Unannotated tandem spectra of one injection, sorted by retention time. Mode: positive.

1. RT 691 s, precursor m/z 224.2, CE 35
121.3=31
124.1=47
165.0=225
172.4=31
178.2=190
183.2=377
188.3=36
194.6=35
196.2=158
200.8=50
202.9=41
206.2=153
207.1=999
208.0=61
215.0=79

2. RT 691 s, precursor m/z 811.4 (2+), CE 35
666.2=114
667.0=32
680.2=451
681.0=139
723.1=122
728.1=57
736.9=999
737.9=33
788.5=167
793.3=35
794.0=78
995.4=36
1065.5=35
1066.5=70
1067.3=33
1164.4=70
1165.5=147
1166.6=50
1221.6=45
1222.5=68

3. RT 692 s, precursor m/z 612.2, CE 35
195.2=106
196.1=110
197.2=76
237.2=58
365.2=81
366.2=105
367.4=129
368.1=47
369.3=50
370.3=58
383.3=37
397.3=415
398.2=692
399.1=745
400.3=352
434.6=38
436.1=70
438.1=98
439.1=55
448.0=162
449.2=623
450.2=999
451.1=536
578.3=34
579.2=192
580.3=339
593.0=34
594.4=57

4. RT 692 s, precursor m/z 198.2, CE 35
69.3=402
72.3=199
79.3=223
81.3=529
83.3=936
86.4=186
93.3=485
95.2=493
97.2=813
100.4=263
107.3=474
111.3=387
114.3=359
119.1=33
121.3=470
128.3=319
152.2=237
153.2=35
157.2=999
163.3=196
180.2=399
181.2=428

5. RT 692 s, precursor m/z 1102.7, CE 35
324.3=41
339.0=47
372.1=31
456.2=43
485.3=190
486.4=323
487.3=120
504.4=108
535.8=35
607.3=140
608.3=129
633.3=71
646.9=190
648.2=226
665.3=938
666.3=999
746.4=52
860.7=36
874.8=96
892.4=125
893.5=52
971.7=55
989.2=87
1044.4=263
1056.9=32
1074.4=32
1084.6=381

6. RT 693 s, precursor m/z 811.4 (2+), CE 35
666.2=104
666.9=41
680.4=541
722.8=129
723.5=30
728.1=48
736.9=999
737.9=61
788.4=150
789.1=46
793.7=133
1065.4=47
1066.4=64
1164.5=68
1165.5=178
1166.5=48
1222.5=72

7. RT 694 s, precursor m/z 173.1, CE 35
59.4=145
72.3=37
80.9=33
89.4=62
95.1=88
99.2=93
100.9=51
102.0=56
104.3=39
113.1=52
115.1=62
117.0=284
123.3=78
125.4=45
127.2=226
128.2=73
129.1=180
130.5=239
131.2=562
132.2=361
137.1=60
141.2=56
143.2=264
145.2=829
150.8=66
152.1=83
152.7=42
155.1=999
156.2=558
163.9=328
164.7=102
173.2=52

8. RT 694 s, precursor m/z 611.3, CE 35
195.2=164
196.2=64
197.1=40
236.2=86
237.3=58
238.3=30
337.2=36
349.0=37
365.3=43
366.2=122
367.3=116
368.3=60
369.3=87
370.3=85
381.3=38
397.3=363
398.3=713
399.2=915
436.2=82
437.2=115
438.2=133
448.2=205
449.2=796
450.3=999
538.4=48
566.2=37
579.2=495
593.4=53

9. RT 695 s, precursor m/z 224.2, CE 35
79.4=34
96.2=37
121.3=36
122.5=78
124.2=39
154.1=36
160.3=31
165.1=277
178.3=332
179.7=100
180.4=35
182.4=163
183.1=375
194.2=31
195.2=83
196.0=458
196.9=36
201.7=70
206.6=370
207.2=999
208.1=135
215.4=197
224.2=39

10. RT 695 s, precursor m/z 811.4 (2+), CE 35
308.3=35
666.2=128
666.8=40
680.2=590
681.0=171
722.3=34
723.1=156
727.7=40
728.6=35
736.7=999
737.3=340
738.0=52
788.5=286
793.7=119
802.0=42
1065.4=57
1066.4=78
1067.4=33
1164.6=111
1165.5=207
1166.5=59
1221.7=42
1222.5=73
1223.5=39

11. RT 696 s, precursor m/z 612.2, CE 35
175.4=46
195.1=172
196.2=68
197.2=41
236.3=57
237.1=59
289.3=33
337.3=47
338.2=61
349.7=60
366.3=151
367.3=146
368.2=125
369.3=74
370.0=67
371.2=47
397.3=161
398.3=746
399.3=910
400.3=416
416.4=46
436.3=132
437.3=161
438.3=154
448.3=121
449.3=590
450.2=999
451.1=510
561.7=35
563.2=38
567.9=49
579.2=280
580.2=182
593.7=66
594.3=155
595.3=39

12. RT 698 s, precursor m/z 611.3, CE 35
192.3=31
194.4=30
195.3=111
196.3=102
224.1=40
236.2=85
237.3=69
238.2=34
338.3=37
349.2=38
365.2=85
366.3=80
367.2=71
368.2=89
369.3=73
370.2=51
397.3=388
398.3=639
399.2=816
415.4=58
435.5=43
436.2=84
437.1=145
438.2=127
448.2=239
449.3=626
450.3=999
571.8=32
578.6=62
579.4=566
593.2=36

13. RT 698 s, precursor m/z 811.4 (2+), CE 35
538.4=30
666.3=185
667.2=37
671.8=41
680.2=509
680.9=146
722.8=162
723.4=43
727.8=35
728.4=48
736.7=999
737.4=329
738.0=38
788.5=256
793.8=83
801.9=33
995.6=43
1065.5=62
1066.6=89
1164.6=126
1165.6=220
1166.7=51
1221.5=43
1222.6=64
1223.6=38

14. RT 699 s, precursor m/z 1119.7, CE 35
606.2=999

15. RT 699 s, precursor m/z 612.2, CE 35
195.2=199
196.2=127
197.2=69
200.3=35
225.1=50
236.2=56
237.3=126
241.0=36
337.4=49
350.3=43
357.2=54
365.1=39
366.2=157
367.5=108
368.4=112
369.3=90
370.2=171
397.1=425
398.2=924
399.3=896
400.3=440
416.4=36
431.5=51
436.2=60
437.2=149
438.1=205
439.0=50
448.2=198
449.3=910
450.2=999
451.2=567
578.1=62
579.2=248
580.3=343
593.4=55
594.3=53

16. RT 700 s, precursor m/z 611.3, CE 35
175.3=37
195.2=103
196.1=106
197.2=53
236.2=78
237.1=49
338.2=37
365.2=58
366.3=79
367.2=126
368.4=48
369.3=58
370.3=87
397.2=350
398.2=652
399.2=861
436.2=91
437.1=96
438.2=153
448.2=200
449.2=751
450.2=999
566.3=69
578.3=45
579.3=460
593.2=41
594.5=60

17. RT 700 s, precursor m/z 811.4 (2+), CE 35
308.4=38
666.3=175
666.9=55
679.8=135
680.5=569
723.0=210
727.9=66
736.8=999
737.5=312
788.4=248
789.5=31
793.6=92
794.4=46
994.5=36
995.4=46
1065.5=49
1066.4=100
1164.5=108
1165.5=175
1166.6=67
1221.6=33
1222.6=97

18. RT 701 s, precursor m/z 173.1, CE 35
57.5=47
59.4=183
77.3=69
95.4=110
101.1=120
115.1=109
117.2=283
127.2=350
128.2=120
129.3=115
130.3=349
131.3=401
132.2=351
137.2=71
145.1=699
150.1=262
152.4=51
155.1=999
156.2=604
158.5=113
164.2=310

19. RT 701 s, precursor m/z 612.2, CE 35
174.1=31
175.2=32
195.1=97
196.0=33
197.3=46
198.2=46
230.1=33
236.2=36
238.4=35
337.2=57
355.2=37
365.4=75
366.3=90
367.2=110
368.2=112
369.1=87
370.2=46
371.4=64
397.3=395
398.3=532
399.2=999
400.2=367
435.3=38
436.3=86
437.1=69
438.1=260
448.4=147
449.2=500
450.2=883
451.3=500
562.3=51
567.3=63
579.3=243
580.3=259
594.4=35
595.2=52

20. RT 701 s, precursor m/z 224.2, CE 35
116.1=53
124.1=31
136.3=97
154.2=91
165.2=336
178.2=250
179.0=32
180.1=36
182.1=50
183.2=247
192.2=43
193.2=44
195.0=87
196.2=499
200.9=38
206.1=205
207.2=999
208.3=95
210.5=68
214.9=244
219.0=43
224.3=42

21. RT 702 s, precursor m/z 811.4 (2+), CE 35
308.2=44
666.2=125
666.9=69
680.4=785
681.3=47
682.1=36
722.8=177
728.0=75
736.4=296
737.2=999
788.5=222
789.3=32
793.5=111
802.0=34
1065.5=53
1066.6=80
1164.5=103
1165.5=167
1166.5=56
1222.5=110
1223.6=39

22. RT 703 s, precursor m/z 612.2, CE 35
193.1=32
195.1=120
196.2=88
197.2=64
224.3=43
237.3=58
238.3=67
335.5=38
365.2=32
366.3=114
367.4=132
368.3=75
369.3=103
370.3=119
397.3=266
398.2=670
399.3=688
400.3=354
436.2=57
437.2=72
438.1=85
439.3=103
448.3=205
449.1=514
450.2=999
451.2=492
481.1=33
525.1=38
548.7=53
577.4=35
578.5=53
579.3=243
580.3=349
593.6=112
594.2=34
595.1=59

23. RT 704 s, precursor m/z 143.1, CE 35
97.3=48
115.2=43
125.2=999

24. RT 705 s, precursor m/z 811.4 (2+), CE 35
666.2=152
667.0=35
680.2=442
681.0=119
722.8=115
728.1=64
736.3=158
736.9=999
738.0=40
788.3=104
789.0=81
793.5=90
1065.4=39
1066.5=70
1164.6=74
1165.5=118
1166.5=62
1222.4=65

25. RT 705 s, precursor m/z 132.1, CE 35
86.3=999

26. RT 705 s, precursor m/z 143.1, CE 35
97.2=49
125.2=999

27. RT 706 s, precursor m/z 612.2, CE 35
175.5=34
176.2=32
195.2=86
196.0=112
197.1=52
225.2=49
226.3=32
236.2=56
237.3=96
339.3=44
365.1=50
366.2=93
367.2=199
368.3=35
369.2=96
370.3=108
397.1=259
398.2=578
399.3=718
400.4=322
437.1=68
438.1=127
439.2=45
448.4=193
449.2=520
450.2=999
451.1=487
548.7=31
572.3=63
578.4=33
579.3=191
580.4=258
594.4=102

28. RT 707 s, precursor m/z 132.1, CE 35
86.3=999

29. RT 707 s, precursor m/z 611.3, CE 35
195.2=105
196.3=67
236.2=57
365.3=68
366.2=98
367.2=112
368.3=52
369.2=65
370.2=83
396.7=31
397.4=280
398.3=581
399.2=796
436.1=31
437.2=94
438.3=100
448.2=166
449.2=667
450.2=999
578.5=51
579.4=372
593.4=68

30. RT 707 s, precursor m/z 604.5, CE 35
363.3=43
393.2=999
428.0=37
472.1=45
485.4=50
528.2=59
566.2=75
586.1=72

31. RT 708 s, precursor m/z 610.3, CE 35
195.0=87
196.1=104
236.2=60
237.3=49
337.1=71
340.4=32
366.2=66
367.3=143
368.3=99
369.3=61
370.1=64
383.3=37
397.2=221
398.2=520
399.3=739
400.3=206
414.2=37
422.9=31
436.3=106
437.4=60
438.2=84
448.2=87
449.2=351
450.2=999
451.3=463
578.7=56
579.5=200
580.3=166
594.2=79
595.2=33

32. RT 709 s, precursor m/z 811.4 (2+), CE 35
666.2=125
666.9=44
679.8=125
680.5=622
681.5=66
722.8=137
723.4=46
727.9=62
736.8=999
737.5=369
788.5=240
793.2=65
793.9=82
995.5=34
1065.6=62
1066.5=76
1164.6=88
1165.6=226
1166.5=83
1221.8=67
1222.7=90
1223.6=42

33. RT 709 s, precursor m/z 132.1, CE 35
86.2=999

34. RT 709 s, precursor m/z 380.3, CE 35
249.1=87
311.9=999

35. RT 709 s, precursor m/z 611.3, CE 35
175.3=34
195.2=135
196.2=79
236.2=47
237.2=72
365.1=47
366.2=72
367.2=101
368.3=81
369.3=65
370.2=69
397.2=349
398.3=662
399.3=807
435.1=31
436.2=48
437.1=95
438.2=81
448.3=208
449.3=687
450.2=999
562.3=32
566.6=31
578.4=104
579.3=362
593.2=79
594.3=49

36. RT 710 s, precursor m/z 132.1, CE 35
86.3=999

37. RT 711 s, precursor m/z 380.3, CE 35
249.1=126
312.0=999

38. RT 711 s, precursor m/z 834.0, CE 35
273.1=38
294.1=47
356.9=50
358.0=44
414.9=44
455.3=38
513.6=82
571.2=67
582.2=37
610.5=54
629.2=40
682.0=200
699.1=41
738.3=37
743.4=33
752.4=999
760.6=143
793.7=348
801.7=39
802.4=280
808.2=90
811.1=76
817.0=124
825.5=81

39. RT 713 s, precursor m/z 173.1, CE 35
57.2=89
59.4=134
84.9=51
95.4=69
99.3=158
113.4=126
114.9=110
117.2=506
125.1=42
127.1=276
128.2=165
129.1=38
130.3=590
131.3=587
132.2=999
141.2=167
143.3=218
145.2=805
149.9=221
152.5=257
153.5=78
155.1=835
156.2=815
158.2=39
161.3=67
163.9=845

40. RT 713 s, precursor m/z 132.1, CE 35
86.3=999

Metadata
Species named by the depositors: Spinacia oleracea
MS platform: LTQ-FT (Thermo Fisher Scientific)
Sample: organism: Spinacia oleracea; cultivar: Wasesaradaakari; tissue: leaf
Title: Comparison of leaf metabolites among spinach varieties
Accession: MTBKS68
